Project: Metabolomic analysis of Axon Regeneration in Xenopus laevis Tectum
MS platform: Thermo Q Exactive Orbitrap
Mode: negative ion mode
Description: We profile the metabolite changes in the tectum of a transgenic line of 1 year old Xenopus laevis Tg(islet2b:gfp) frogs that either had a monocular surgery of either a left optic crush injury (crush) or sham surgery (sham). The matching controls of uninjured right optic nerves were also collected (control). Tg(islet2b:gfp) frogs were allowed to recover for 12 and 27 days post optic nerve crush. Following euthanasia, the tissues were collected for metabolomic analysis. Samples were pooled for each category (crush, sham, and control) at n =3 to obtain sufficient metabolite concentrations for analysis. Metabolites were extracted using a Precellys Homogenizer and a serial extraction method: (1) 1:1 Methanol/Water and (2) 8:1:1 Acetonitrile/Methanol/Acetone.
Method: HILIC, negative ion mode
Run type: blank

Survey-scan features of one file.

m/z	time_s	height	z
247.8902	435	3.0e3	-
192.9283	435	3.0e3	-
296.8905	435	3.0e3	-
169.8732	435	2.7e3	-
174.8642	435	2.6e3	-
330.9640	435	2.4e3	-
171.8703	435	2.4e3	-
162.9117	435	2.4e3	-
256.0496	435	2.3e3	-
184.8859	435	2.1e3	-
168.8747	435	2.1e3	-
262.9763	435	2.1e3	-
332.9223	435	2.1e3	-
250.8842	435	2.0e3	-
325.9067	435	1.9e3	-
394.8910	435	1.9e3	-
150.9407	435	1.8e3	-
364.8779	435	1.7e3	-
366.8749	435	1.5e3	-
306.8462	435	1.5e3	-
145.9408	435	1.5e3	-
374.8335	435	1.4e3	-
432.8654	435	1.4e3	-
520.9108	435	1.4e3	-
310.9313	435	1.3e3	-
376.9040	435	1.3e3	-
159.8443	435	1.3e3	-
186.8830	435	1.3e3	-
187.8604	435	1.3e3	-
214.1346	435	1.2e3	-
231.9315	435	1.2e3	-
260.9165	435	1.2e3	-
249.9419	435	1.2e3	-
121.9429	435	1.2e3	-
219.0966	435	1.1e3	-
237.8613	435	1.1e3	-
300.9024	435	1.0e3	-
194.9238	435	8.5e2	-
254.9058	435	8.5e2	-
130.9566	435	7.7e2	-
210.8420	435	7.2e2	-
510.8817	435	6.6e2	-
305.8490	435	6.5e2	-
87.7246	435	6.5e2	-
378.9188	435	6.4e2	-
197.9627	435	6.3e2	-
150.8858	436	1.5e3	-
235.9260	436	1.5e3	-
789.5223	436	8.4e2	-
186.9176	438	7.6e2	-
393.8943	438	5.3e2	-
82.9706	441	1.5e4	-
134.8639	441	1.1e4	-
92.0058	441	1.0e4	-
104.9527	441	7.9e3	-
93.0067	441	4.9e3	-
84.9499	441	2.3e3	-
218.8738	441	1.2e3	-
308.9165	441	1.2e3	-
87.7240	441	6.3e2	-
178.9036	441	5.9e2	-
255.8223	441	5.8e2	-
162.9816	441	5.2e2	-
194.9148	442	1.4e3	-
87.7309	446	4.3e2	-
132.8668	447	2.0e4	-
134.8639	447	1.4e4	-
128.9585	447	6.6e3	-
82.9706	447	4.5e3	-
136.9088	447	2.1e3	-
452.9233	447	1.9e3	-
152.8828	447	1.7e3	-
315.8778	447	9.4e2	-
789.5448	447	8.8e2	-
68.9944	447	8.3e2	-
168.8355	447	7.9e2	-
239.8584	447	7.3e2	-
789.5159	449	7.7e2	-
126.9348	452	4.4e2	-
87.7219	452	3.0e2	-
87.7278	455	7.6e2	-
249.8874	455	5.3e2	-
248.9606	457	1.9e4	-
190.9279	457	1.9e4	-
132.8668	457	1.7e4	-
170.8701	457	1.6e4	-
170.9435	457	1.0e4	-
316.9481	457	8.7e3	-
180.8990	457	8.4e3	-
238.9316	457	8.2e3	-
134.8650	457	8.0e3	-
258.9161	457	6.8e3	-
158.8459	457	6.3e3	-
128.9585	457	6.0e3	-
189.9310	457	5.5e3	-
127.0002	457	4.5e3	-
146.9377	457	4.4e3	-
172.9406	457	4.4e3	-
326.9035	457	4.4e3	-
384.9358	457	4.2e3	-
